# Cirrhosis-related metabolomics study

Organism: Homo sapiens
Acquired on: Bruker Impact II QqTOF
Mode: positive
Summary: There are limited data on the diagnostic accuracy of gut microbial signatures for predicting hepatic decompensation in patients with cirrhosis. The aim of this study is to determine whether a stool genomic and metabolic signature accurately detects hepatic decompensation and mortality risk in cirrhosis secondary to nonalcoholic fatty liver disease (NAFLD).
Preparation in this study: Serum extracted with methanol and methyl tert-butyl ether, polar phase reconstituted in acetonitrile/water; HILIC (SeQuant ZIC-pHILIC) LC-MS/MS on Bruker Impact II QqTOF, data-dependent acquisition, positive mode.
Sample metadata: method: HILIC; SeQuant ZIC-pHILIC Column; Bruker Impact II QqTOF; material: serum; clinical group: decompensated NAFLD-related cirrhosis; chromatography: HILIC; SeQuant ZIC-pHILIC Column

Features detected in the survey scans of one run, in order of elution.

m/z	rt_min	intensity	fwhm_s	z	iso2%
111.059	1.60	5.6e2	17	-	-
618.415	1.62	1.1e3	12	-	-
415.222	1.62	9.5e2	13	-	-
532.341	1.62	6.9e2	22	-	-
116.074	1.62	6.8e2	12	-	-
463.254	1.62	6.2e2	8	-	-
618.408	1.64	8.0e2	13	-	-
305.237	1.64	7.0e2	8	-	-
476.312	1.65	7.3e2	16	-	-
571.354	1.65	7.1e2	9	-	-
893.492	1.67	6.0e2	6	-	-
231.049	1.67	1.1e3	7	-	-
287.206	1.67	8.7e2	8	-	-
716.899	1.67	6.8e2	7	2	-
269.195	1.70	7.2e2	9	-	-
432.287	1.70	6.2e2	30	-	-
476.252	1.70	5.5e2	8	-	-
246.212	1.70	4.2e2	12	-	-
959.555	1.71	9.0e2	5	-	-
443.287	1.71	7.3e2	5	-	-
570.354	1.73	1.3e3	13	-	-
394.234	1.73	7.0e2	7	-	-
892.483	1.73	6.9e2	9	-	-
994.576	1.73	6.8e2	9	1	-
517.327	1.74	1.4e3	10	-	-
526.272	1.74	1.0e3	7	-	-
778.236	1.84	2.0e3	9	-	-
608.439	1.94	2.2e3	12	-	-
539.438	1.99	2.3e3	36	-	-
593.089	2.04	2.4e3	12	3	-
651.131	2.04	2.4e3	15	3	-
940.652	2.04	2.4e3	12	-	-
736.015	2.04	2.3e3	12	-	-
549.063	2.04	2.2e3	15	-	-
706.993	2.04	2.0e3	15	-	-
554.395	2.04	1.9e3	21	-	-
646.793	2.09	2.4e3	15	-	-
680.816	2.09	2.4e3	12	-	-
573.742	2.09	2.3e3	15	-	-
733.851	2.09	2.3e3	15	3	-
868.594	2.09	2.1e3	15	-	-
719.175	2.09	2.1e3	15	-	-
509.357	2.09	1.9e3	21	-	-
752.518	2.14	2.4e3	30	-	-
782.551	2.14	2.4e3	27	-	-
763.204	2.14	1.9e3	24	-	-
679.266	2.14	1.9e3	45	-	-
773.212	2.19	2.4e3	12	3	-
810.569	2.19	2.3e3	33	-	-
681.483	2.19	2.2e3	33	-	-
715.168	2.19	2.1e3	18	3	-
412.296	2.19	1.8e3	21	-	-
694.474	2.24	2.1e3	21	-	-
725.174	2.24	1.8e3	15	-	-
686.489	2.29	2.3e3	24	-	-
802.568	2.29	2.2e3	36	-	-
748.034	2.29	1.9e3	27	-	-
852.571	2.29	1.4e3	15	-	-
547.225	2.34	2.4e3	21	-	-
613.307	2.34	2.4e3	30	-	-
552.383	2.34	2.3e3	12	-	-
817.581	2.34	2.2e3	42	-	-
200.170	2.34	2.1e3	21	-	-
273.176	2.34	2.1e3	12	-	-
173.122	2.34	1.9e3	27	-	-
798.564	2.34	1.5e3	24	2	-
853.601	2.34	1.4e3	109	-	-
686.480	2.39	2.3e3	33	-	-
740.780	2.39	1.6e3	24	2	-
744.284	2.39	1.4e3	15	2	-
770.301	2.39	1.4e3	33	-	-
117.095	2.44	2.3e3	27	-	-
446.299	2.44	2.3e3	18	-	-
155.111	2.44	2.2e3	27	-	-
773.804	2.44	1.8e3	36	-	-
672.478	2.44	1.5e3	124	-	-
147.106	2.44	1.5e3	21	-	-
751.785	2.44	1.5e3	30	-	-
788.312	2.44	1.4e3	42	-	-
843.098	2.44	1.3e3	76	-	-
730.020	2.44	1.2e3	42	-	-
785.055	2.44	1.2e3	62	-	-
755.788	2.49	1.7e3	42	-	-
774.050	2.49	1.6e3	47	2	-
799.319	2.49	1.3e3	62	-	-
315.224	2.54	2.2e3	12	-	-
564.371	2.54	2.0e3	18	-	-
608.391	2.54	1.9e3	12	-	-
503.330	2.54	1.9e3	18	-	-
813.827	2.54	1.4e3	50	-	-
769.801	2.54	1.4e3	30	-	-
733.773	2.54	1.3e3	41	-	-
781.056	2.54	1.3e3	51	-	-
861.610	2.54	1.2e3	135	-	-
550.349	2.54	1.2e3	44	-	-
821.335	2.54	1.2e3	82	-	-
784.809	2.54	1.2e3	45	-	-
696.446	2.54	1.1e3	18	-	-
129.058	2.59	2.3e3	18	-	-
230.090	2.59	2.2e3	21	-	-
